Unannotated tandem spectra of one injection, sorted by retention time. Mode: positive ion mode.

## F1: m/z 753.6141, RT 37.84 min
* [184.076, 100]
* [185.047, 32]
* [185.988, 12]
* [570.617, 9]
* [86.037, 5]

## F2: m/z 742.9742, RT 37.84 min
* [619.858, 100]
* [537.951, 91]
* [184.048, 87]
* [510.723, 62]
* [495.791, 52]
* [426.774, 29]
* [453.816, 29]
* [577.882, 25]
* [411.786, 25]
* [511.154, 23]
* [618.960, 17]
* [524.763, 17]
* [468.669, 16]
* [469.071, 12]
* [700.628, 12]
* [467.660, 11]
* [383.651, 11]
* [468.311, 11]
* [635.095, 10]
* [411.416, 9]
* [537.231, 9]
* [424.661, 8]

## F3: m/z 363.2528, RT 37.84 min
* [149.039, 100]
* [56.938, 50]
* [251.025, 12]
* [202.053, 9]
* [95.125, 7]
* [195.124, 7]
* [81.085, 6]
* [123.138, 6]
* [99.018, 5]
* [345.255, 5]
* [133.114, 4]
* [71.082, 4]
* [143.006, 4]
* [121.105, 4]
* [153.125, 4]

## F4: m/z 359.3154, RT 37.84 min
* [99.056, 100]
* [100.068, 45]
* [270.169, 13]
* [56.980, 11]
* [81.061, 8]
* [341.151, 7]
* [70.984, 7]
* [54.926, 7]
* [177.199, 6]
* [95.118, 5]
* [226.113, 5]
* [91.026, 5]
* [83.096, 4]
* [73.011, 4]
* [85.012, 4]

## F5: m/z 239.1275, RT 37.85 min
* [239.125, 100]
* [221.084, 72]
* [91.066, 39]
* [56.946, 27]
* [88.978, 26]
* [72.980, 24]
* [105.029, 18]
* [95.048, 17]
* [80.993, 14]
* [123.054, 14]
* [109.135, 11]
* [85.079, 9]
* [137.139, 9]
* [163.088, 9]
* [183.031, 8]
* [133.079, 8]
* [164.936, 8]
* [99.057, 7]
* [179.161, 7]
* [119.078, 7]
* [135.025, 6]
* [58.943, 6]

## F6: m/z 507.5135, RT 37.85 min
* [219.238, 100]
* [382.958, 70]
* [238.243, 69]
* [220.164, 64]
* [97.108, 55]
* [85.113, 52]
* [354.418, 51]
* [135.096, 49]
* [71.030, 45]
* [125.119, 43]
* [237.130, 43]
* [83.118, 41]
* [396.652, 36]
* [149.171, 36]
* [86.042, 34]
* [354.935, 32]
* [150.036, 31]
* [106.939, 30]
* [335.945, 29]
* [424.967, 29]
* [122.927, 26]
* [164.028, 25]

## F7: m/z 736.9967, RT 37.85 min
* [658.857, 100]
* [510.897, 46]
* [384.744, 41]
* [441.754, 39]
* [616.832, 24]
* [483.726, 24]
* [468.786, 23]
* [426.654, 22]
* [553.173, 21]
* [470.161, 20]
* [515.011, 20]
* [552.870, 19]
* [619.979, 17]
* [177.045, 16]
* [525.933, 15]
* [538.115, 14]
* [184.996, 14]
* [165.211, 13]
* [537.772, 13]
* [683.645, 13]
* [664.141, 13]
* [497.330, 12]

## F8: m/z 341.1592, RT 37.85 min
* [98.972, 100]
* [72.920, 89]
* [91.096, 87]
* [325.024, 28]
* [54.947, 18]
* [56.989, 13]
* [71.067, 10]
* [81.054, 8]
* [95.046, 7]
* [85.078, 5]
* [75.063, 4]
* [123.133, 4]
* [285.257, 4]
* [83.079, 4]

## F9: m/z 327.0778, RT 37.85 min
* [239.104, 100]
* [220.998, 72]
* [225.060, 42]
* [99.004, 23]
* [57.049, 8]
* [232.931, 7]
* [72.949, 7]
* [227.032, 6]
* [91.059, 6]
* [310.288, 5]
* [141.940, 5]
* [68.920, 5]
* [97.028, 4]
* [233.920, 4]
* [202.015, 4]
* [153.943, 4]
* [62.031, 4]

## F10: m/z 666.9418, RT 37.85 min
* [542.992, 100]
* [624.851, 99]
* [369.410, 79]
* [515.865, 75]
* [500.686, 43]
* [430.676, 41]
* [501.076, 39]
* [416.666, 29]
* [625.217, 29]
* [403.864, 27]
* [473.385, 26]
* [473.826, 25]
* [514.064, 24]
* [514.950, 23]
* [530.104, 23]
* [358.776, 21]
* [541.274, 20]
* [518.692, 18]
* [371.330, 18]
* [648.829, 18]
* [417.158, 18]
* [565.696, 16]

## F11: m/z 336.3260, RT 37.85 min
* [148.991, 100]
* [56.979, 84]
* [85.074, 84]
* [319.244, 78]
* [83.101, 66]
* [81.076, 54]
* [95.056, 49]
* [88.913, 45]
* [133.085, 40]
* [71.094, 39]
* [137.123, 38]
* [318.017, 38]
* [109.018, 36]
* [150.955, 33]
* [67.086, 30]
* [150.047, 30]
* [100.061, 29]
* [160.972, 27]
* [96.095, 26]
* [86.039, 24]
* [96.914, 24]
* [92.999, 23]

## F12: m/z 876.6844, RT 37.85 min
* [184.122, 100]
* [603.550, 16]
* [577.608, 8]
* [146.932, 6]
* [594.583, 5]
* [316.295, 5]
* [449.377, 5]
* [577.301, 4]

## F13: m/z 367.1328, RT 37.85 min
* [100.964, 100]
* [197.016, 97]
* [198.023, 96]
* [58.962, 29]
* [71.018, 20]
* [333.134, 14]
* [244.989, 12]
* [57.021, 12]
* [353.972, 9]
* [312.196, 8]
* [353.261, 8]
* [323.286, 8]
* [226.926, 8]
* [351.312, 7]
* [253.173, 7]
* [88.124, 7]
* [243.887, 7]
* [199.093, 6]
* [239.254, 6]
* [306.010, 6]
* [73.947, 6]
* [308.212, 5]

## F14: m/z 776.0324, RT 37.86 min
* [609.127, 100]
* [513.948, 95]
* [718.956, 72]
* [581.853, 72]
* [271.038, 58]
* [545.962, 51]
* [470.879, 50]
* [387.865, 42]
* [555.864, 39]
* [517.828, 37]
* [517.031, 37]
* [386.662, 35]
* [402.657, 35]
* [512.960, 34]
* [491.303, 34]
* [429.696, 33]
* [358.764, 29]
* [254.955, 28]
* [472.135, 25]
* [533.367, 23]
* [239.145, 22]
* [594.702, 21]

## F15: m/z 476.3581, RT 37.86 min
* [238.997, 100]
* [225.038, 91]
* [221.156, 82]
* [299.010, 80]
* [295.101, 74]
* [369.190, 63]
* [149.020, 55]
* [166.971, 41]
* [381.328, 22]
* [281.050, 15]
* [313.138, 14]
* [355.082, 13]
* [227.053, 13]
* [91.047, 11]
* [73.023, 9]
* [223.008, 6]
* [339.301, 4]

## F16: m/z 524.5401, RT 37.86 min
* [399.794, 100]
* [371.732, 35]
* [184.027, 23]
* [441.744, 18]
* [104.071, 14]
* [484.020, 10]
* [185.100, 8]
* [398.916, 4]
* [80.990, 4]

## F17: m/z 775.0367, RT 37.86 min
* [315.261, 100]
* [314.285, 54]
* [509.967, 44]
* [577.953, 31]
* [513.832, 30]
* [714.981, 29]
* [425.844, 27]
* [605.056, 21]
* [467.986, 19]
* [482.821, 18]
* [440.790, 17]
* [541.850, 14]
* [383.970, 13]
* [542.181, 12]
* [590.959, 12]
* [184.024, 12]
* [399.787, 12]
* [552.044, 9]
* [525.856, 9]
* [355.757, 8]
* [563.772, 7]
* [398.763, 7]

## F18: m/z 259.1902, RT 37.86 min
* [123.111, 100]
* [111.096, 81]
* [241.110, 70]
* [217.040, 67]
* [101.075, 66]
* [57.059, 59]
* [129.046, 54]
* [54.915, 50]
* [175.182, 43]
* [189.175, 41]
* [147.047, 40]
* [149.063, 37]
* [215.195, 36]
* [71.044, 35]
* [203.191, 35]
* [185.125, 35]
* [159.027, 34]
* [200.984, 33]
* [160.938, 32]
* [104.963, 29]
* [177.099, 26]
* [134.982, 25]

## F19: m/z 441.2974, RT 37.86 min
* [99.066, 100]
* [352.179, 47]
* [381.257, 14]
* [158.983, 11]
* [315.120, 7]
* [152.985, 6]
* [95.091, 5]
* [102.031, 5]
* [199.054, 5]
* [68.950, 4]
* [385.072, 4]
* [57.029, 4]

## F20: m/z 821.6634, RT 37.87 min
* [821.663, 100]
* [184.078, 70]
* [638.574, 27]
* [762.753, 11]
* [762.404, 9]
* [185.039, 8]
* [521.301, 6]
* [121.091, 5]
* [593.380, 5]
* [543.504, 4]
* [565.163, 4]
* [775.774, 4]
* [124.910, 3]
* [513.233, 3]
* [639.103, 3]

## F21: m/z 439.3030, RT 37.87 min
* [383.162, 100]
* [327.072, 71]
* [379.210, 17]
* [56.986, 11]
* [94.970, 6]
* [379.672, 4]

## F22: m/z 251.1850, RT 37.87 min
* [59.032, 100]
* [235.163, 84]
* [57.047, 69]
* [234.125, 57]
* [196.096, 44]
* [224.122, 43]
* [150.017, 39]
* [59.966, 38]
* [101.120, 31]
* [96.106, 20]
* [95.090, 17]
* [192.161, 16]
* [208.153, 15]
* [69.006, 15]
* [209.980, 15]
* [152.050, 13]
* [109.065, 13]
* [81.042, 13]
* [193.142, 12]
* [98.079, 12]
* [168.106, 12]
* [205.960, 12]

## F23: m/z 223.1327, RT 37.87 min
* [148.975, 100]
* [72.954, 19]
* [91.039, 17]
* [74.971, 9]
* [93.043, 9]
* [209.025, 7]
* [57.007, 6]
* [181.111, 6]
* [177.086, 5]
* [69.001, 5]
* [121.057, 4]

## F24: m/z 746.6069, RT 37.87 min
* [184.029, 100]
* [287.222, 12]
* [185.112, 12]
* [623.538, 12]
* [601.560, 10]
* [515.609, 6]
* [146.826, 5]
* [624.915, 5]
* [623.984, 4]
* [86.052, 4]

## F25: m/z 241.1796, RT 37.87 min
* [223.087, 100]
* [54.938, 78]
* [95.112, 74]
* [83.045, 73]
* [97.036, 66]
* [56.996, 63]
* [68.987, 59]
* [109.139, 54]
* [107.116, 47]
* [111.024, 46]
* [185.064, 43]
* [195.191, 41]
* [129.070, 41]
* [104.959, 40]
* [198.998, 39]
* [81.002, 38]
* [92.924, 35]
* [157.051, 34]
* [159.026, 34]
* [139.183, 33]
* [99.040, 33]
* [113.084, 32]

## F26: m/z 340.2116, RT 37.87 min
* [100.092, 100]
* [56.999, 92]
* [248.956, 68]
* [284.170, 63]
* [209.087, 54]
* [83.049, 45]
* [81.077, 43]
* [84.954, 41]
* [276.824, 40]
* [322.147, 38]
* [149.075, 35]
* [227.130, 34]
* [70.981, 33]
* [305.253, 33]
* [164.982, 31]
* [102.058, 31]
* [121.134, 27]
* [226.171, 27]
* [210.050, 26]
* [295.116, 24]
* [137.146, 23]
* [69.068, 22]

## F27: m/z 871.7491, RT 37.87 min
* [871.758, 100]
* [574.530, 23]
* [576.678, 19]
* [573.489, 16]
* [572.551, 15]
* [184.083, 11]
* [786.713, 11]
* [576.367, 11]
* [577.578, 10]
* [105.036, 9]
* [599.927, 9]
* [263.137, 8]
* [598.287, 8]
* [600.588, 7]
* [453.978, 7]
* [565.319, 6]
* [177.221, 6]
* [575.499, 6]
* [270.138, 6]
* [276.196, 6]
* [436.987, 6]
* [488.743, 5]

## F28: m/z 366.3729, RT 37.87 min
* [56.963, 100]
* [58.926, 56]
* [157.065, 35]
* [100.925, 25]
* [80.997, 23]
* [83.071, 22]
* [99.113, 22]
* [115.106, 18]
* [356.702, 18]
* [117.048, 12]
* [338.351, 12]
* [111.059, 11]
* [88.060, 10]
* [95.074, 10]
* [349.212, 10]
* [305.911, 9]
* [234.285, 9]
* [320.167, 8]
* [145.020, 8]
* [331.074, 8]
* [128.025, 8]
* [307.093, 7]

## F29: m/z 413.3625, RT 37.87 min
* [301.059, 100]
* [111.045, 65]
* [357.675, 56]
* [102.097, 51]
* [57.030, 46]
* [85.113, 44]
* [188.977, 44]
* [129.042, 30]
* [147.120, 30]
* [101.011, 28]
* [385.718, 25]
* [395.337, 23]
* [202.078, 23]
* [171.046, 21]
* [233.110, 19]
* [123.011, 17]
* [203.096, 14]
* [94.884, 12]
* [201.027, 12]
* [371.263, 11]
* [307.295, 11]
* [96.982, 11]

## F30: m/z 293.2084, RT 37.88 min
* [123.043, 100]
* [101.104, 77]
* [148.936, 51]
* [56.924, 24]
* [197.130, 17]
* [58.916, 17]
* [275.252, 10]
* [163.065, 10]
* [135.028, 10]
* [233.000, 9]
* [191.178, 9]
* [80.962, 8]
* [70.991, 8]
* [87.027, 7]
* [215.103, 7]
* [82.980, 7]
* [151.020, 6]
* [177.036, 6]
* [94.920, 6]
* [251.113, 5]
* [237.136, 5]
* [68.995, 4]

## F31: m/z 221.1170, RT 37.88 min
* [90.990, 100]
* [73.058, 90]
* [92.088, 59]
* [74.084, 58]
* [162.160, 11]
* [204.016, 8]
* [166.041, 7]
* [137.972, 7]
* [88.081, 7]
* [86.887, 7]
* [96.007, 6]
* [56.940, 5]
* [165.102, 5]
* [95.042, 4]
* [152.157, 4]
* [137.035, 4]

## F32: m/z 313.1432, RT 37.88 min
* [139.100, 100]
* [203.110, 98]
* [121.099, 60]
* [226.089, 60]
* [81.033, 44]
* [149.072, 41]
* [54.919, 40]
* [91.036, 36]
* [56.934, 36]
* [185.072, 35]
* [97.112, 27]
* [92.056, 25]
* [225.106, 23]
* [69.046, 21]
* [93.085, 20]
* [82.047, 16]
* [150.010, 15]
* [111.132, 15]
* [150.972, 11]
* [226.854, 10]
* [167.042, 8]
* [158.971, 8]

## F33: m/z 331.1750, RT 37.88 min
* [98.955, 100]
* [270.989, 16]
* [117.060, 11]
* [228.898, 11]
* [56.964, 10]
* [54.997, 9]
* [73.097, 9]
* [81.038, 9]
* [91.064, 8]
* [95.022, 8]
* [108.079, 8]
* [257.269, 7]
* [71.017, 6]
* [148.992, 6]
* [177.086, 5]
* [91.978, 5]
* [109.089, 5]
* [69.040, 4]

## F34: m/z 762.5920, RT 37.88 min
* [184.064, 100]
* [185.094, 27]
* [186.027, 10]

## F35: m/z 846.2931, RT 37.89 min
* [239.127, 100]
* [225.008, 54]
* [299.050, 47]
* [369.089, 31]
* [221.178, 24]
* [294.909, 24]
* [166.940, 16]
* [149.111, 12]
* [286.250, 11]
* [354.768, 8]
* [73.025, 7]
* [308.280, 6]
* [648.146, 6]
* [251.731, 6]
* [281.089, 5]
* [464.564, 5]
* [518.879, 5]
* [663.574, 4]

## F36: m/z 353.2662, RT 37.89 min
* [353.264, 100]
* [99.081, 57]
* [56.940, 15]
* [100.066, 14]
* [335.208, 13]
* [83.058, 12]
* [70.988, 11]
* [95.087, 10]
* [69.035, 10]
* [177.096, 10]
* [265.041, 8]
* [85.070, 8]
* [97.119, 8]
* [109.025, 7]
* [293.262, 7]
* [81.011, 7]
* [123.107, 5]
* [111.131, 5]
* [215.091, 5]
* [299.276, 4]
* [129.053, 4]
* [145.014, 4]

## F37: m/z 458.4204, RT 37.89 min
* [127.085, 100]
* [308.335, 75]
* [203.096, 35]
* [199.193, 20]
* [181.178, 19]
* [315.310, 17]
* [74.040, 16]
* [109.106, 16]
* [422.656, 15]
* [359.039, 12]
* [153.029, 10]
* [184.979, 9]
* [119.125, 9]
* [56.942, 9]
* [88.959, 8]
* [402.128, 8]
* [133.121, 7]
* [357.154, 7]
* [172.136, 7]
* [440.326, 6]
* [360.176, 6]
* [311.099, 6]

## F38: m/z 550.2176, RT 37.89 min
* [384.757, 100]
* [426.807, 59]
* [468.843, 35]
* [356.784, 30]
* [510.970, 15]
* [240.079, 10]
* [220.968, 10]
* [223.179, 9]
* [238.903, 8]
* [240.951, 7]
* [222.047, 5]
* [497.318, 5]
* [372.209, 5]

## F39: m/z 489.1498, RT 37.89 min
* [104.942, 100]
* [411.089, 77]
* [419.011, 71]
* [122.976, 54]
* [377.105, 27]
* [119.087, 18]
* [393.232, 13]
* [433.247, 11]
* [69.030, 10]
* [471.175, 10]
* [227.024, 9]
* [158.895, 9]
* [74.064, 9]
* [135.091, 8]
* [93.063, 7]
* [405.195, 7]
* [169.054, 7]
* [327.098, 6]
* [85.952, 6]
* [95.110, 6]
* [401.178, 6]
* [201.968, 6]

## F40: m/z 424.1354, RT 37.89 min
* [99.065, 100]
* [353.733, 60]
* [133.178, 17]
* [239.182, 9]
* [80.912, 8]
* [71.056, 7]
* [351.903, 7]
* [88.975, 6]
* [406.089, 6]
* [354.746, 6]
* [183.913, 6]

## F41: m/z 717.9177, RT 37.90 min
* [427.795, 100]
* [511.920, 96]
* [579.947, 90]
* [426.732, 56]
* [484.807, 53]
* [385.652, 50]
* [606.992, 49]
* [469.827, 34]
* [515.759, 30]
* [357.665, 29]
* [468.963, 29]
* [470.184, 29]
* [543.856, 26]
* [400.651, 25]
* [442.754, 22]
* [386.100, 22]
* [384.890, 22]
* [537.819, 20]
* [564.884, 19]
* [522.758, 18]
* [400.035, 18]
* [592.884, 18]

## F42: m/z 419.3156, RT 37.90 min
* [171.144, 100]
* [71.023, 70]
* [150.017, 67]
* [172.156, 66]
* [151.004, 45]
* [149.130, 38]
* [85.049, 29]
* [148.812, 26]
* [72.027, 25]
* [86.106, 22]
* [403.267, 16]
* [68.975, 13]
* [81.082, 11]
* [123.094, 10]
* [230.919, 8]
* [245.010, 8]
* [326.869, 8]
* [147.092, 7]
* [139.108, 7]
* [341.220, 7]
* [132.851, 6]
* [319.397, 6]

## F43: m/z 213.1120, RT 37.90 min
* [69.054, 100]
* [57.058, 60]
* [98.940, 59]
* [157.030, 37]
* [141.123, 36]
* [107.072, 31]
* [83.040, 30]
* [126.952, 28]
* [95.114, 24]
* [184.950, 24]
* [142.981, 23]
* [81.001, 23]
* [70.983, 22]
* [109.105, 21]
* [126.050, 21]
* [171.064, 20]
* [96.979, 20]
* [135.055, 20]
* [148.977, 19]
* [66.959, 18]
* [111.021, 18]
* [195.096, 16]

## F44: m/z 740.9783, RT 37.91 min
* [183.987, 100]
* [185.061, 68]
* [481.530, 33]
* [495.447, 30]
* [617.822, 27]
* [299.232, 23]
* [722.639, 22]
* [467.518, 22]
* [467.058, 18]
* [186.168, 18]
* [673.080, 16]
* [314.267, 15]
* [452.049, 15]
* [493.930, 15]
* [520.914, 13]
* [426.728, 13]
* [136.079, 13]
* [616.970, 12]
* [523.542, 11]
* [704.769, 11]
* [534.851, 10]
* [535.763, 10]

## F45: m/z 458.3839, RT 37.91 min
* [127.113, 100]
* [308.299, 81]
* [202.978, 45]
* [181.149, 31]
* [199.033, 29]
* [109.126, 21]
* [153.039, 18]
* [87.941, 15]
* [74.074, 14]
* [356.805, 11]
* [184.981, 10]
* [202.124, 9]
* [346.198, 9]
* [101.912, 9]
* [139.143, 8]
* [404.262, 8]
* [398.000, 7]
* [145.031, 7]
* [315.390, 7]
* [56.935, 7]
* [416.175, 6]
* [182.990, 6]

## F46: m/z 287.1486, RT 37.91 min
* [99.041, 100]
* [69.065, 55]
* [269.173, 33]
* [161.019, 20]
* [54.999, 19]
* [125.065, 19]
* [163.017, 18]
* [227.045, 17]
* [107.050, 16]
* [85.078, 16]
* [56.921, 14]
* [109.103, 14]
* [135.068, 14]
* [229.242, 14]
* [116.940, 13]
* [185.091, 13]
* [213.079, 12]
* [175.066, 12]
* [147.072, 11]
* [133.139, 11]
* [72.967, 11]
* [240.981, 10]

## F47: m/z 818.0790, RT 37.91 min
* [184.030, 100]
* [522.460, 18]
* [521.437, 17]
* [185.067, 16]
* [95.071, 15]
* [552.688, 12]
* [544.622, 12]
* [356.858, 12]
* [537.915, 11]
* [520.396, 10]
* [544.287, 9]
* [480.079, 9]
* [511.153, 9]
* [519.595, 9]
* [137.182, 9]
* [166.990, 8]
* [243.257, 7]
* [574.518, 7]
* [80.982, 7]
* [546.384, 7]
* [384.455, 7]
* [356.280, 7]

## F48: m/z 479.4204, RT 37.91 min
* [142.052, 100]
* [479.418, 91]
* [300.163, 22]
* [56.926, 20]
* [149.041, 17]
* [372.310, 17]
* [325.725, 14]
* [298.062, 14]
* [70.943, 13]
* [221.938, 13]
* [226.121, 13]
* [80.976, 13]
* [225.104, 13]
* [371.828, 12]
* [223.087, 12]
* [202.101, 12]
* [111.096, 11]
* [240.816, 11]
* [301.009, 11]
* [228.133, 11]
* [150.985, 11]
* [219.113, 10]

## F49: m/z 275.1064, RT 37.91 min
* [104.991, 100]
* [197.002, 40]
* [257.148, 25]
* [123.012, 23]
* [56.991, 16]
* [109.129, 15]
* [149.063, 14]
* [135.057, 13]
* [94.995, 12]
* [111.050, 10]
* [159.047, 10]
* [201.212, 10]
* [80.992, 9]
* [164.960, 8]
* [132.949, 8]
* [121.033, 7]
* [145.123, 7]
* [83.056, 7]
* [173.093, 7]
* [69.032, 6]
* [233.065, 6]
* [147.140, 6]

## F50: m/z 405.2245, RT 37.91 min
* [149.001, 100]
* [228.033, 76]
* [70.950, 72]
* [298.003, 67]
* [345.165, 57]
* [57.055, 55]
* [224.006, 49]
* [227.010, 48]
* [123.071, 41]
* [239.966, 41]
* [301.900, 40]
* [108.993, 34]
* [223.086, 34]
* [296.124, 32]
* [102.084, 31]
* [149.840, 25]
* [202.177, 25]
* [193.088, 25]
* [242.223, 22]
* [226.123, 20]
* [301.201, 20]
* [169.064, 19]

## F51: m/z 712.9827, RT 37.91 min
* [423.686, 100]
* [507.973, 87]
* [507.656, 79]
* [602.961, 71]
* [381.810, 71]
* [511.829, 65]
* [439.382, 61]
* [576.009, 60]
* [438.873, 49]
* [465.817, 42]
* [512.906, 39]
* [551.498, 35]
* [353.900, 33]
* [539.833, 33]
* [588.854, 33]
* [380.703, 30]
* [396.841, 30]
* [424.192, 29]
* [493.083, 27]
* [382.332, 26]
* [467.297, 25]
* [557.811, 24]

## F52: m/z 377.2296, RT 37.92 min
* [336.098, 100]
* [102.065, 92]
* [105.029, 28]
* [135.169, 22]
* [223.191, 17]
* [179.189, 15]
* [121.145, 14]
* [335.146, 13]
* [152.126, 12]
* [123.074, 11]
* [361.237, 10]
* [360.190, 9]
* [343.118, 9]
* [202.213, 9]
* [273.030, 8]
* [87.943, 8]
* [95.099, 8]
* [178.820, 7]
* [149.013, 6]
* [335.693, 6]
* [125.873, 6]
* [74.098, 6]

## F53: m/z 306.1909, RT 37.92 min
* [99.037, 100]
* [88.087, 29]
* [72.947, 19]
* [288.239, 11]
* [289.190, 9]
* [248.014, 8]
* [56.910, 8]
* [83.040, 7]
* [112.087, 7]
* [95.017, 7]
* [96.977, 6]
* [106.985, 6]
* [201.012, 6]
* [71.052, 5]
* [85.093, 5]
* [246.012, 5]
* [190.006, 5]
* [163.130, 5]
* [217.999, 5]
* [260.273, 5]
* [134.956, 4]
* [129.151, 4]

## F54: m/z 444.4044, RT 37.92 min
* [203.135, 100]
* [185.133, 26]
* [139.094, 16]
* [71.094, 11]
* [56.980, 8]
* [121.090, 6]

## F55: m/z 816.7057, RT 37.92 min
* [184.085, 100]
* [521.425, 15]
* [185.035, 12]
* [543.494, 8]
* [573.484, 6]
* [816.710, 5]
* [545.477, 4]
* [757.609, 4]
* [571.507, 4]

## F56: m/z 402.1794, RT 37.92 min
* [98.986, 100]
* [226.077, 61]
* [296.103, 45]
* [225.089, 45]
* [240.058, 38]
* [99.997, 35]
* [222.096, 29]
* [239.034, 24]
* [220.983, 21]
* [171.120, 20]
* [300.010, 20]
* [295.126, 16]
* [227.050, 14]
* [314.183, 13]
* [149.053, 12]
* [168.049, 11]
* [167.172, 11]
* [185.069, 11]
* [128.941, 10]
* [91.121, 9]
* [228.108, 8]
* [313.189, 7]

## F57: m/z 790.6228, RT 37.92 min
* [184.098, 100]
* [185.053, 19]
* [186.054, 13]
* [575.538, 7]
* [491.430, 5]
* [493.330, 5]

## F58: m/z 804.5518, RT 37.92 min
* [621.464, 100]
* [745.533, 31]
* [184.082, 20]
* [146.920, 16]
* [599.524, 12]
* [313.191, 5]
* [519.528, 4]

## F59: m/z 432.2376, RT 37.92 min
* [119.094, 100]
* [135.049, 37]
* [432.239, 14]
* [281.165, 7]
* [74.105, 7]
* [361.930, 7]
* [360.889, 7]
* [102.003, 6]

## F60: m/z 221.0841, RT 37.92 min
* [148.985, 100]
* [72.985, 21]
* [90.997, 18]
* [93.049, 14]
* [57.004, 9]
* [209.055, 9]
* [75.003, 8]
* [177.004, 8]
* [205.103, 6]
* [121.102, 5]
* [95.027, 5]
* [123.116, 5]
* [109.061, 5]
* [139.177, 5]
* [135.081, 5]
* [195.158, 4]

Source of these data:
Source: Homo sapiens
Instrument: Orbitrap Eclipse
Method: MS/MS in quadrupole linear ion trap
Material: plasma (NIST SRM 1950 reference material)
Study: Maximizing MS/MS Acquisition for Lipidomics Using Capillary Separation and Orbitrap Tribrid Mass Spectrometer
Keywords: lipidomics, nanoLC, tribrid instrument
Repository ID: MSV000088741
